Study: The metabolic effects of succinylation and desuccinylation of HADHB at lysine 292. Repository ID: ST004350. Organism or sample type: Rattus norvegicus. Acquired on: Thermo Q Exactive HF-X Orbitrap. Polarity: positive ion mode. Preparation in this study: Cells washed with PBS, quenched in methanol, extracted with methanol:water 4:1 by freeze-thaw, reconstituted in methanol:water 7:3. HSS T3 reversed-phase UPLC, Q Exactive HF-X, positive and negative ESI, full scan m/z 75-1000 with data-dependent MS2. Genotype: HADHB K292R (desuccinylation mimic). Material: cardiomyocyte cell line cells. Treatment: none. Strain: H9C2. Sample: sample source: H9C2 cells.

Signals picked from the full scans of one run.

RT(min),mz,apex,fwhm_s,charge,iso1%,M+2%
0.67,87.748,4.2e6,4,-,-,-
0.67,169.095,2.8e6,6,-,-,-
0.67,111.053,2.4e6,22,-,-,-
0.67,130.142,2.3e6,5,-,-,-
0.67,197.078,2.2e6,22,-,-,-
0.67,106.046,1.9e6,6,-,-,-
0.67,309.203,1.9e6,23,-,-,-
0.67,240.166,1.4e6,8,-,-,-
0.68,348.991,4.0e6,8,-,-,-
0.68,155.068,1.7e6,8,-,-,-
0.70,125.021,7.9e6,13,-,-,-
0.70,490.961,4.2e6,6,-,-,-
0.70,195.100,3.4e6,7,-,-,-
0.70,183.062,3.2e6,8,-,-,-
0.70,215.223,2.7e6,7,-,-,-
0.70,615.135,2.0e6,6,-,-,-
0.71,284.906,6.9e6,4,-,-,-
0.71,246.868,6.3e6,2,-,-,-
0.71,185.990,4.0e6,2,-,-,-
0.71,166.934,3.9e6,4,-,-,-
0.71,182.902,2.2e6,14,-,-,-
0.71,207.972,2.2e6,17,-,-,-
0.72,460.714,7.0e6,8,-,-,-
0.72,202.903,6.2e6,7,-,-,-
0.72,414.734,5.6e6,14,-,-,-
0.72,285.996,4.6e6,7,-,-,-
0.72,350.986,2.7e6,6,-,-,-
0.73,576.630,7.6e6,7,-,-,-
0.73,378.777,7.3e6,6,-,-,-
0.73,750.509,6.1e6,5,-,-,-
0.73,320.819,5.7e6,6,-,-,-
0.73,694.542,3.6e6,5,-,-,-
0.73,468.717,3.5e6,13,-,-,-
0.73,710.525,2.6e6,6,-,-,-
0.73,358.773,2.4e6,13,-,-,-
0.73,494.693,2.4e6,11,-,-,-
0.73,402.755,1.9e6,13,-,-,-
0.74,154.880,9.8e6,6,-,-,-
0.74,450.666,9.4e6,4,-,-,-
0.74,562.585,9.4e6,4,-,-,-
0.74,508.626,9.3e6,5,-,-,-
0.74,296.839,8.9e6,15,-,-,-
0.74,510.701,8.1e6,13,-,-,-
0.74,216.833,8.1e6,4,-,-,-
0.74,628.614,7.9e6,6,-,-,-
0.74,444.672,7.8e6,4,-,-,-
0.74,494.648,7.6e6,4,-,-,-
0.74,392.706,7.3e6,4,-,-,-
0.74,746.523,7.3e6,5,-,-,-
0.74,706.526,7.1e6,5,-,-,-
0.74,354.800,7.1e6,3,-,-,-
0.74,648.572,6.8e6,5,-,-,-
0.74,590.612,6.5e6,7,-,-,-
0.74,588.615,6.2e6,6,-,-,-
0.74,686.568,6.1e6,4,-,-,-
0.74,412.760,6.0e6,14,-,-,-
0.74,704.535,5.7e6,5,-,-,-
0.74,352.801,5.6e6,13,-,-,-
0.74,179.933,5.6e6,13,-,-,-
0.74,866.429,5.1e6,6,-,-,-
0.74,114.894,4.9e6,5,-,-,-
0.74,806.481,4.8e6,4,-,-,-
0.74,410.758,4.8e6,13,-,-,-
0.74,808.478,4.8e6,3,-,-,-
0.74,502.632,4.8e6,4,-,-,-
0.74,724.481,4.7e6,4,-,-,-
0.74,922.392,4.7e6,4,-,-,-
0.74,764.490,4.5e6,4,-,-,-
0.74,586.630,4.4e6,10,-,-,-
0.74,202.857,4.4e6,4,-,-,-
0.74,276.788,4.3e6,4,-,-,-
0.74,684.496,4.2e6,3,-,-,-
0.74,181.930,4.2e6,13,-,-,-
0.74,708.525,4.1e6,5,-,-,-
0.74,568.579,4.1e6,4,-,-,-
0.74,626.534,4.0e6,4,-,-,-
0.74,510.621,4.0e6,5,-,-,-
0.74,568.663,3.7e6,4,-,-,-
0.74,644.588,3.7e6,6,-,-,-
0.74,702.542,3.6e6,4,-,-,-
0.74,392.752,3.3e6,5,-,-,-
0.74,602.571,3.3e6,4,-,-,-
0.74,412.736,3.2e6,5,-,-,-
0.74,670.515,3.2e6,3,-,-,-
0.74,924.395,3.1e6,4,-,-,-
0.74,898.363,3.0e6,3,-,-,-
0.74,462.643,3.0e6,3,-,-,-
0.74,926.390,3.0e6,4,-,-,-
0.74,652.563,2.8e6,4,-,-,-
0.74,526.677,2.8e6,3,-,-,-
0.74,522.600,2.5e6,3,-,-,-
0.74,320.770,2.5e6,4,-,-,-
0.74,580.560,2.5e6,3,-,-,-
0.74,452.708,2.1e6,4,-,-,-
0.74,284.860,1.9e6,13,-,-,-
0.74,445.842,1.9e6,5,-,-,-
0.76,666.525,9.8e6,4,-,-,-
0.76,782.439,9.8e6,4,-,-,-
0.76,386.715,9.5e6,4,-,-,-
0.76,622.546,8.9e6,3,-,-,-
0.76,610.567,8.2e6,5,-,-,-
0.76,780.447,8.1e6,4,-,-,-
0.76,692.550,7.7e6,5,-,-,-
0.76,748.520,7.7e6,4,-,-,-
0.76,566.582,7.6e6,4,-,-,-
0.76,662.533,7.1e6,4,-,-,-
0.76,436.688,7.0e6,4,-,-,-
0.76,624.536,7.0e6,6,-,-,-
0.76,296.822,6.8e6,13,-,-,-
0.76,530.654,6.6e6,13,-,-,-
0.76,532.648,6.5e6,6,-,-,-
0.76,378.730,6.3e6,4,-,-,-
0.76,646.574,6.0e6,5,-,-,-
0.76,544.618,5.8e6,4,-,-,-
0.76,680.505,5.8e6,4,-,-,-
0.76,156.877,5.7e6,6,-,-,-
0.76,668.519,5.6e6,4,-,-,-
0.76,334.748,5.3e6,4,-,-,-
0.76,798.410,5.3e6,4,-,-,-
0.76,620.539,5.3e6,3,-,-,-
0.76,274.839,5.2e6,13,-,-,-
0.76,528.670,5.2e6,11,-,-,-
0.76,298.819,5.1e6,14,-,-,-
0.76,864.424,5.0e6,6,-,-,-
0.76,778.446,4.9e6,4,-,-,-
0.76,722.486,4.6e6,4,-,-,-
0.76,762.499,4.3e6,4,-,-,-
0.76,650.566,4.2e6,4,-,-,-
0.76,414.755,3.7e6,7,-,-,-
0.76,416.733,3.6e6,12,-,-,-
0.76,332.797,3.5e6,6,-,-,-
0.76,868.420,3.4e6,6,-,-,-
0.76,534.648,3.3e6,5,-,-,-
0.76,341.029,3.2e6,4,-,-,-
0.76,726.485,3.2e6,3,-,-,-
0.76,744.523,3.2e6,5,-,-,-
0.76,452.661,3.2e6,4,-,-,-
0.76,404.686,3.1e6,3,-,-,-
0.76,288.768,3.1e6,4,-,-,-
0.76,248.999,2.7e6,5,-,-,-
0.76,285.903,2.5e6,10,-,-,-
0.76,860.427,2.4e6,4,-,-,-
0.76,554.599,2.3e6,3,-,-,-
0.76,286.771,2.3e6,3,-,-,-
0.76,403.818,2.3e6,7,-,-,-
0.76,578.627,2.2e6,6,-,-,-
0.76,406.681,2.2e6,3,-,-,-
0.76,279.947,2.1e6,3,-,-,-
0.76,505.799,2.1e6,4,-,-,-
0.76,614.554,2.1e6,3,-,-,-
0.76,550.652,2.0e6,5,-,-,-
0.76,345.859,2.0e6,4,-,-,-
0.76,100.917,2.0e6,4,-,-,-
0.76,180.147,2.0e6,14,-,-,-
0.76,476.690,1.4e6,4,-,-,-
0.76,308.954,1.1e6,7,-,-,-
0.77,164.029,8.7e6,15,-,-,-
0.77,436.737,7.7e6,6,-,-,-
0.77,784.435,7.5e6,4,-,-,-
0.77,552.607,7.4e6,5,-,-,-
0.77,432.742,7.2e6,6,-,-,-
0.77,472.695,7.2e6,7,-,-,-
0.77,271.966,7.1e6,5,-,-,-
0.77,518.673,6.8e6,7,-,-,-
0.77,356.773,6.8e6,13,-,-,-
0.77,214.006,5.8e6,7,-,-,-
0.77,474.691,5.2e6,13,-,-,-
0.77,796.414,4.9e6,3,-,-,-
0.77,264.015,4.8e6,5,-,-,-
0.77,276.836,4.5e6,7,-,-,-
0.77,277.062,4.3e6,4,-,-,-
0.77,470.697,4.3e6,4,-,-,-
0.77,450.711,4.1e6,4,-,-,-
0.77,334.794,3.8e6,5,-,-,-
0.77,249.983,3.5e6,5,-,-,-
0.77,329.923,3.5e6,4,-,-,-
0.77,844.437,3.2e6,4,-,-,-
0.77,438.733,3.2e6,4,-,-,-
0.77,398.988,2.9e6,5,-,-,-
0.77,492.694,2.9e6,5,-,-,-
0.77,400.984,2.6e6,3,-,-,-
0.77,447.839,2.5e6,4,-,-,-
0.77,765.512,2.5e6,3,-,-,-
0.77,884.393,2.3e6,4,-,-,-
0.77,221.988,2.1e6,7,-,-,-
0.77,387.881,2.1e6,5,-,-,-
0.77,389.880,2.0e6,4,-,-,-
0.77,273.963,2.0e6,6,-,-,-
0.77,552.648,1.9e6,5,-,-,-
0.77,216.881,1.7e6,7,-,-,-
0.77,401.914,1.7e6,4,-,-,-
0.77,394.754,1.6e6,4,-,-,-
0.77,266.011,1.5e6,4,-,-,-
0.78,114.066,5.5e6,2,-,-,-
0.78,265.112,5.2e6,4,-,-,-
0.78,176.041,4.7e6,4,-,-,-
0.78,541.123,2.1e6,17,-,-,-
0.78,244.080,2.0e6,8,-,-,-
0.78,219.027,1.9e6,4,-,-,-
0.78,380.774,1.6e6,4,-,-,-
